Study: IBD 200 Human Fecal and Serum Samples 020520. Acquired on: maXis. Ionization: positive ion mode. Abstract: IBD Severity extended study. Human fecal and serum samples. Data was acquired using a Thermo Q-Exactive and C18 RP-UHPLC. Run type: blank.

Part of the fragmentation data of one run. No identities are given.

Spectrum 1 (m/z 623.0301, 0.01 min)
289.944  4.2
291.938  3.9
331.952  6.3
333.947  4.1
351.961  5.8
393.970  14.7
413.976  11.6
415.972  9.6
455.990  11.5
457.982  4.0
475.993  13.2
477.989  32.5
478.984  4.2
540.006  74.4
541.010  10.6
558.018  27.5
623.032  100.0

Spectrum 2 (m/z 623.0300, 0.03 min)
289.940  5.8
290.933  4.2
331.952  7.2
393.971  16.0
413.975  9.8
415.970  9.9
455.990  18.1
475.993  24.5
477.988  33.3
540.005  84.3
541.011  10.2
558.014  26.3
623.032  100.0

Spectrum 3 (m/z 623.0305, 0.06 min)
331.954  10.9
393.970  18.0
395.965  7.8
413.977  10.9
415.970  11.2
455.984  17.4
457.990  6.3
475.991  18.8
477.988  39.2
478.984  5.5
540.007  99.0
541.009  9.9
558.015  35.5
559.022  4.8
623.032  100.0

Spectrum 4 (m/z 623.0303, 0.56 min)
289.944  4.2
291.939  4.1
331.954  6.4
333.949  4.1
351.961  7.6
353.955  5.2
393.968  14.0
395.967  4.2
411.985  4.2
413.974  11.0
415.970  7.1
455.987  12.9
457.987  4.4
475.996  17.9
477.990  31.7
540.004  88.2
541.008  8.5
558.014  26.0
623.032  100.0

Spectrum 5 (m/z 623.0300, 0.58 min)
269.938  4.2
331.953  6.9
351.960  6.2
393.969  15.8
413.980  10.3
415.973  12.7
455.989  18.1
457.982  6.5
475.993  18.5
477.989  30.9
540.006  100.0
541.009  13.8
558.018  27.9
559.017  4.3
623.031  99.2

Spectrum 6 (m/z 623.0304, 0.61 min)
289.942  4.6
331.953  6.2
351.961  6.1
393.969  16.4
413.973  12.4
415.968  12.2
455.987  14.4
457.980  4.4
475.993  11.2
477.989  34.2
478.988  5.1
540.005  79.7
541.007  8.6
558.016  23.8
623.031  100.0

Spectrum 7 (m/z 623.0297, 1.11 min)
125.990  5.0
289.943  4.7
290.925  5.3
331.955  7.0
333.949  3.9
351.956  4.1
393.969  20.4
413.974  15.6
415.972  8.0
455.988  13.9
457.983  6.0
475.993  16.9
477.990  31.5
478.991  4.2
540.007  84.8
541.005  9.1
558.017  34.9
623.031  100.0

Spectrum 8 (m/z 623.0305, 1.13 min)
289.944  5.5
331.954  8.1
393.970  15.6
413.977  9.3
415.973  10.5
455.988  15.9
457.984  5.1
475.992  14.6
477.988  26.6
478.989  5.2
540.005  84.8
541.008  8.5
558.015  26.8
623.031  100.0

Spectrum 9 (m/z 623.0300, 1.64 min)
289.939  4.6
331.953  8.3
351.962  4.6
393.968  18.0
413.976  8.9
415.973  10.4
455.989  15.1
457.982  5.4
475.993  15.7
477.989  30.6
478.992  4.6
540.005  100.0
541.015  11.7
558.013  34.5
623.032  100.0

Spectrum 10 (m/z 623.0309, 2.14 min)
125.992  5.1
290.931  3.8
331.952  5.2
351.961  5.0
393.973  13.6
413.975  5.5
415.971  10.5
455.984  16.1
475.993  13.4
477.988  25.5
540.006  75.6
541.006  11.1
558.016  25.6
623.030  100.0

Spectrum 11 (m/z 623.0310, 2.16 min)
290.930  5.3
291.936  3.9
292.922  3.6
331.952  9.5
351.962  6.2
352.941  4.0
393.971  17.6
395.966  4.8
413.976  10.8
415.973  12.5
416.956  3.6
455.985  16.6
457.986  5.5
475.994  16.4
477.990  32.2
478.988  5.6
540.005  81.7
541.010  10.5
558.016  26.7
559.022  3.9
623.033  100.0

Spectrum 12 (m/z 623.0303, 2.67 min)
331.951  7.2
351.961  6.7
393.969  14.4
395.971  4.2
413.977  10.5
415.969  7.3
455.988  20.3
457.981  5.5
475.996  21.2
477.988  27.4
540.006  85.0
541.009  11.3
558.016  28.4
623.030  100.0

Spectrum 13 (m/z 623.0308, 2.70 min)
289.942  5.5
331.957  5.5
351.962  6.8
373.965  3.9
393.969  16.0
395.966  3.9
413.975  15.0
415.972  11.1
455.985  9.7
457.984  4.5
475.991  16.7
477.990  32.9
478.984  4.0
540.005  93.3
541.010  10.1
558.015  22.3
623.032  100.0

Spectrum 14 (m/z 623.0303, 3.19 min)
287.944  3.9
331.954  11.4
352.947  4.0
353.953  6.4
393.968  18.0
413.977  12.7
415.967  6.9
455.988  12.6
456.985  4.3
475.994  13.4
477.990  26.5
540.006  84.6
541.010  10.9
558.016  29.8
623.032  100.0

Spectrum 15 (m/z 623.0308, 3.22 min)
331.957  5.8
351.957  4.4
353.952  5.6
393.970  13.2
413.976  11.1
415.969  14.8
455.986  15.6
457.985  4.1
475.993  18.9
477.988  40.8
478.985  4.7
540.006  91.1
541.009  10.3
558.016  33.1
602.029  4.9
623.031  100.0

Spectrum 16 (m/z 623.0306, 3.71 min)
289.945  4.3
331.949  7.2
351.961  7.8
353.958  5.3
393.971  15.5
413.976  9.2
415.971  9.7
455.988  13.6
475.995  18.6
477.990  32.0
478.993  5.1
540.007  92.1
541.008  11.2
558.017  30.7
623.031  100.0

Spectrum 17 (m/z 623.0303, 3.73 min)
289.941  8.3
291.938  4.0
331.957  4.3
351.955  4.4
393.971  14.5
413.975  6.3
415.972  12.0
455.986  14.3
457.988  5.2
475.993  24.7
477.989  30.0
478.994  4.6
540.005  100.0
541.012  12.2
558.019  27.3
623.033  91.5

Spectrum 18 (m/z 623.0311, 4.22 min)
289.942  4.0
290.932  3.8
331.956  6.0
333.947  4.9
351.964  4.3
353.956  4.8
373.961  4.9
393.973  14.8
413.976  8.1
415.974  9.1
455.985  14.2
457.984  4.1
475.992  13.5
477.989  30.3
478.981  3.8
540.006  77.3
541.009  10.1
542.011  4.6
558.016  30.4
623.034  100.0

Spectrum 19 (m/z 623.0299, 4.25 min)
289.945  3.9
291.940  4.0
331.953  9.5
351.963  5.0
393.970  14.8
395.965  5.1
413.976  12.2
415.973  8.4
455.991  11.4
457.985  6.1
475.992  15.2
477.988  32.8
540.006  91.4
541.011  6.9
558.017  28.4
623.030  100.0

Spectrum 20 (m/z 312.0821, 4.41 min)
92.049  24.1
108.043  29.0
154.058  4.0
155.067  4.4
156.010  46.2
156.075  100.0
157.015  4.5
157.077  5.1
173.054  7.6
218.021  11.2
230.079  4.3
245.102  15.6
312.082  7.2

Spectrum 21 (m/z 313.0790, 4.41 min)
92.049  25.8
108.043  40.7
155.065  6.2
156.010  54.0
156.076  100.0
157.013  5.2
157.078  9.4
218.024  16.9
245.102  17.5
246.107  4.3
311.078  35.4

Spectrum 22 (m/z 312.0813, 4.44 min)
92.049  16.4
108.044  41.8
123.041  8.8
127.048  5.3
155.066  6.2
156.010  51.9
156.075  100.0
157.016  6.2
173.056  7.2
181.082  8.6
218.020  14.1
245.097  8.9

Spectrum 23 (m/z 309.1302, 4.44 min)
92.048  26.3
93.053  7.3
108.044  23.6
125.054  5.5
127.049  10.7
154.060  8.4
156.010  30.3
156.075  100.0
157.012  5.3
173.059  9.1
181.081  7.1
218.021  10.0
245.104  12.6
251.124  4.4
307.149  11.1

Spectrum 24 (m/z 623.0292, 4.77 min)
125.988  3.9
289.940  5.3
331.950  7.0
333.950  3.7
351.960  6.7
352.941  4.0
353.951  5.1
373.968  3.6
393.971  19.2
413.971  5.7
415.971  17.8
455.986  14.2
457.980  4.0
475.993  15.0
477.990  22.0
540.006  75.6
541.009  9.9
558.017  26.5
559.033  4.5
623.032  100.0

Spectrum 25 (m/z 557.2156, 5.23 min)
123.040  5.3
137.059  5.2
161.021  5.0
179.107  5.8
237.110  6.0
255.121  5.4
367.135  13.5
399.167  5.1
453.180  5.1
557.219  100.0

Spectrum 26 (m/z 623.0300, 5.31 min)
331.954  12.9
353.951  4.9
391.969  4.4
393.970  13.8
395.965  4.1
413.980  11.3
415.969  12.1
455.990  11.5
475.989  15.2
477.987  33.6
540.006  100.0
541.008  8.5
558.016  33.2
623.032  90.8

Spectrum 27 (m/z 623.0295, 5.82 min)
289.942  4.6
290.924  4.7
331.954  4.8
393.973  15.8
411.980  4.3
413.975  16.3
415.969  9.6
455.986  16.5
457.982  6.4
475.993  13.0
477.987  34.8
540.005  85.9
541.006  9.5
558.012  31.1
559.024  4.9
623.032  100.0

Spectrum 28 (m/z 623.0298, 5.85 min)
186.964  4.6
289.937  4.2
290.923  3.9
331.956  8.2
353.956  4.5
393.967  14.6
395.967  5.6
413.980  8.1
415.974  9.1
455.984  15.3
457.984  4.2
475.993  13.3
477.987  32.6
540.006  92.2
541.007  13.8
558.015  21.0
623.032  100.0

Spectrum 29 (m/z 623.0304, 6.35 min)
248.979  4.6
269.937  4.3
289.939  6.3
331.956  12.5
373.967  5.1
393.970  13.3
413.975  15.1
415.970  12.6
416.953  4.4
455.988  14.5
457.984  4.1
475.993  16.6
477.988  25.1
478.987  4.1
540.006  88.6
541.009  14.1
558.013  30.4
623.032  100.0

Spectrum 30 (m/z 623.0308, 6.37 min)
125.990  5.7
289.948  6.4
393.969  11.1
413.980  5.4
415.971  7.7
455.988  15.7
475.994  13.9
477.987  23.9
540.005  84.4
541.007  7.9
558.015  18.1
559.022  4.3
623.031  100.0

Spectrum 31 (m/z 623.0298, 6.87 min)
125.988  3.8
289.943  6.8
331.955  6.5
351.959  6.2
393.974  15.3
413.978  13.2
415.976  8.8
455.988  12.0
475.996  13.4
477.986  21.4
540.005  71.2
541.007  12.0
558.016  21.1
559.019  4.3
623.033  100.0

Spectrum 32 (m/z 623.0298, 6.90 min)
269.936  5.5
331.953  8.0
351.956  4.7
353.957  5.8
393.970  15.1
413.975  9.9
415.975  7.7
455.989  14.9
457.986  5.8
475.991  13.3
477.990  33.6
478.971  4.5
540.005  83.9
541.006  7.8
558.018  27.7
559.018  3.9
623.032  100.0

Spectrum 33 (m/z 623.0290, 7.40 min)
123.039  5.8
125.992  6.3
289.944  8.0
331.952  8.1
352.944  5.0
353.954  5.7
371.968  5.0
373.961  6.3
393.972  24.8
395.968  5.0
413.977  20.3
415.975  10.8
455.990  21.0
457.974  8.1
475.995  20.9
477.991  35.2
478.982  7.0
539.922  5.0
540.007  100.0
541.013  10.3
558.016  35.3
559.019  6.7
623.031  97.2

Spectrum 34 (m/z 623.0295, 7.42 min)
269.936  4.0
289.940  6.1
331.953  12.1
351.962  6.0
353.949  4.6
393.971  15.0
413.972  12.3
415.976  6.8
455.988  13.4
457.987  4.8
475.991  25.2
477.991  41.2
478.994  4.3
540.006  78.7
541.018  7.2
558.021  24.3
602.026  4.4
623.033  100.0

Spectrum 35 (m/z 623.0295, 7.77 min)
97.064  4.9
123.041  5.7
271.933  5.4
289.937  5.6
331.953  4.6
351.950  9.7
353.966  6.2
393.967  19.3
413.983  8.8
415.969  18.0
416.958  12.4
455.987  24.3
456.990  5.4
475.993  16.2
477.992  36.3
478.976  4.8
540.003  95.5
541.011  11.5
558.020  40.4
569.274  4.9
597.340  12.8
619.435  16.1
620.451  11.6
623.031  100.0

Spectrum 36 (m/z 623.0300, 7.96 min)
125.989  6.8
158.963  7.2
289.934  6.8
331.955  12.4
351.955  4.7
373.967  7.0
393.970  15.1
413.976  16.8
415.971  12.7
455.986  13.9
457.988  5.7
475.994  18.0
477.987  42.5
478.994  8.9
539.944  6.5
540.005  94.6
541.021  10.8
558.012  33.9
623.030  100.0

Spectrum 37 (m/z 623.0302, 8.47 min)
158.962  4.6
181.080  6.9
216.919  7.0
226.950  4.3
289.946  4.5
290.925  4.6
291.936  5.8
309.953  4.5
323.145  4.3
351.958  7.0
353.946  4.3
393.973  16.7
413.978  11.3
415.967  10.0
455.987  12.9
475.994  14.3
477.992  27.3
540.005  100.0
541.007  10.3
558.016  42.2
623.032  90.5

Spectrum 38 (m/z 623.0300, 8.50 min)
125.989  5.8
158.965  4.6
216.922  5.5
226.953  4.4
229.923  4.8
289.941  8.2
292.919  6.2
309.949  7.5
331.958  6.4
351.958  6.2
393.971  20.6
394.978  4.5
395.970  4.3
411.978  4.2
413.981  13.1
415.976  11.2
455.991  12.5
457.986  7.2
475.995  10.9
477.990  29.0
495.999  5.2
540.005  83.1
541.010  7.7
558.014  27.6
623.032  100.0

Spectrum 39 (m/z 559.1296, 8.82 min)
121.061  6.7
123.039  5.2
128.955  5.2
145.020  6.3
163.071  6.4
211.096  5.2
216.918  10.6
239.081  5.5
559.131  100.0

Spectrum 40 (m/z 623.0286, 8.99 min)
90.974  7.0
121.011  4.4
158.967  4.7
181.082  6.6
184.890  7.4
195.101  4.2
209.074  4.0
216.921  6.9
226.948  6.0
249.103  4.7
271.115  10.9
289.943  4.2
290.928  5.9
325.158  4.7
331.950  10.9
351.963  7.0
352.914  4.2
353.951  4.4
371.965  4.6
391.972  5.2
393.971  39.7
395.975  6.0
413.978  17.7
415.968  9.2
455.980  9.7
457.982  5.4
475.995  19.4
477.991  47.3
496.004  4.8
540.006  94.5
541.013  9.4
558.018  19.7
559.020  6.2
621.438  4.1
623.032  100.0
